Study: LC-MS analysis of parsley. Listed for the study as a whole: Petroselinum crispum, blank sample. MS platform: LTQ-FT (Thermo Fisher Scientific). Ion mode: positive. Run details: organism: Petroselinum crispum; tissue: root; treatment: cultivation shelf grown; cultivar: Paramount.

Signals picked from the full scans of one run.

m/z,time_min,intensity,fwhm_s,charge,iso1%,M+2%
691.0943,102.36,6.6e4,14,-,-,-
552.8762,102.36,6.5e4,14,-,-,-
394.9158,102.36,2.9e4,33,-,-,-
1286.1715,102.39,7.8e4,94,-,-,-
394.9069,102.50,3.0e4,24,-,-,-
607.2557,102.53,9.3e4,12,1,46,-
691.0862,102.53,5.7e4,40,-,-,-
789.8064,102.53,3.5e4,22,-,-,-
389.2475,102.53,3.0e4,12,-,-,-
409.2738,102.59,4.0e4,24,1,40,-
352.3210,102.59,3.0e4,8,-,-,-
614.3393,102.63,3.8e4,16,-,-,-
538.3894,102.66,6.7e4,14,1,42,-
502.6340,102.66,3.3e4,18,-,-,-
554.1760,102.66,3.0e4,10,-,-,-
394.9162,102.66,2.8e4,24,-,-,-
789.8205,102.73,3.5e4,46,-,-,-
552.8818,102.76,6.0e4,6,-,-,-
691.0975,102.76,5.8e4,6,-,-,-
456.3111,102.76,3.8e4,12,-,-,-
491.3160,102.80,1.0e5,12,1,37,-
614.3075,102.80,7.1e4,20,-,-,-
513.2981,102.80,6.4e4,10,1,31,-
473.3052,102.80,4.4e4,12,-,-,-
407.2582,102.83,4.7e4,14,1,42,-
424.2848,102.86,2.9e4,10,-,-,-
394.9152,102.86,2.8e4,14,-,-,-
762.4156,102.90,8.2e4,12,1,54,-
394.9221,102.93,3.5e4,22,-,-,-
1105.7441,102.93,3.0e4,16,-,-,-
614.3180,102.97,7.8e4,33,-,-,-
691.1053,102.97,6.7e4,24,-,-,-
552.8880,102.97,6.7e4,22,-,-,-
502.6265,102.97,4.6e4,22,-,-,-
789.8303,102.97,3.8e4,75,-,-,-
552.8651,103.03,4.4e4,10,-,-,-
789.8034,103.03,3.0e4,18,-,-,-
502.6370,103.13,3.3e4,12,-,-,-
394.9291,103.13,2.9e4,47,-,-,-
614.3391,103.16,7.4e4,12,-,-,-
691.1222,103.16,6.5e4,10,-,-,-
552.9101,103.16,6.5e4,10,-,-,-
445.2714,103.22,1.2e5,11,1,34,-
440.3161,103.22,1.1e5,10,1,30,-
461.2456,103.22,7.7e4,10,1,36,-
391.2632,103.22,7.2e4,13,1,22,-
585.4055,103.22,6.9e4,13,1,45,-
552.8908,103.22,5.9e4,8,-,-,-
425.2689,103.22,5.5e4,16,1,36,-
496.3788,103.22,5.3e4,11,1,36,-
502.6282,103.22,4.0e4,35,-,-,-
867.5532,103.22,3.4e4,10,1,76,48
679.4325,103.24,6.0e4,17,1,37,-
439.2842,103.24,4.1e4,6,-,-,-
614.3101,103.29,7.9e4,10,-,-,-
789.8198,103.29,4.1e4,7,-,-,-
407.2581,103.32,8.6e4,12,1,29,-
614.2992,103.32,6.2e4,9,-,-,-
552.8723,103.32,5.0e4,9,-,-,-
424.2850,103.32,4.8e4,12,-,-,-
452.3160,103.32,4.4e4,10,-,-,-
429.2400,103.32,3.6e4,14,1,30,-
438.3004,103.35,7.6e4,12,1,29,-
472.3059,103.35,3.4e4,14,1,26,-
486.3218,103.38,8.8e4,14,1,29,-
500.3372,103.38,6.5e4,12,1,33,-
493.2354,103.38,3.7e4,14,1,31,-
614.3329,103.41,7.3e4,7,-,-,-
691.1222,103.41,6.3e4,9,-,-,-
552.9003,103.41,6.3e4,11,-,-,-
477.2613,103.41,5.5e4,12,1,41,-
520.3637,103.41,4.8e4,11,1,34,-
502.6405,103.41,4.1e4,11,-,-,-
789.8505,103.41,3.6e4,13,-,-,-
394.9338,103.41,3.1e4,20,-,-,-
580.4003,103.44,9.5e4,20,1,37,-
1382.1781,103.44,3.2e4,26,-,-,-
501.3765,103.44,2.9e4,20,1,41,-
594.4156,103.47,3.9e4,16,1,46,-
502.6141,103.47,3.4e4,21,-,-,-
498.3582,103.54,3.3e4,11,-,-,-
421.2738,103.56,5.6e4,11,1,30,-
457.3501,103.56,4.9e4,25,-,-,-
484.3425,103.56,4.3e4,11,-,-,-
614.2932,103.68,6.1e4,14,-,-,-
552.8629,103.68,5.7e4,9,-,-,-
691.0793,103.68,4.9e4,12,-,-,-
502.6061,103.68,3.5e4,14,-,-,-
614.2856,103.71,5.7e4,14,-,-,-
502.6007,103.71,3.5e4,12,-,-,-
407.2581,103.71,2.9e4,12,-,-,-
455.2795,103.74,1.2e5,16,1,29,-
477.2615,103.74,6.1e4,14,1,41,-
614.3069,103.77,7.6e4,50,-,-,-
552.8784,103.77,6.5e4,60,-,-,-
647.4061,103.88,3.3e4,19,1,46,-
615.4051,103.88,3.2e4,15,1,44,-
459.3258,103.96,6.8e4,13,1,28,-
891.5920,103.99,3.0e4,13,1,71,-
691.0920,104.02,6.4e4,34,-,-,-
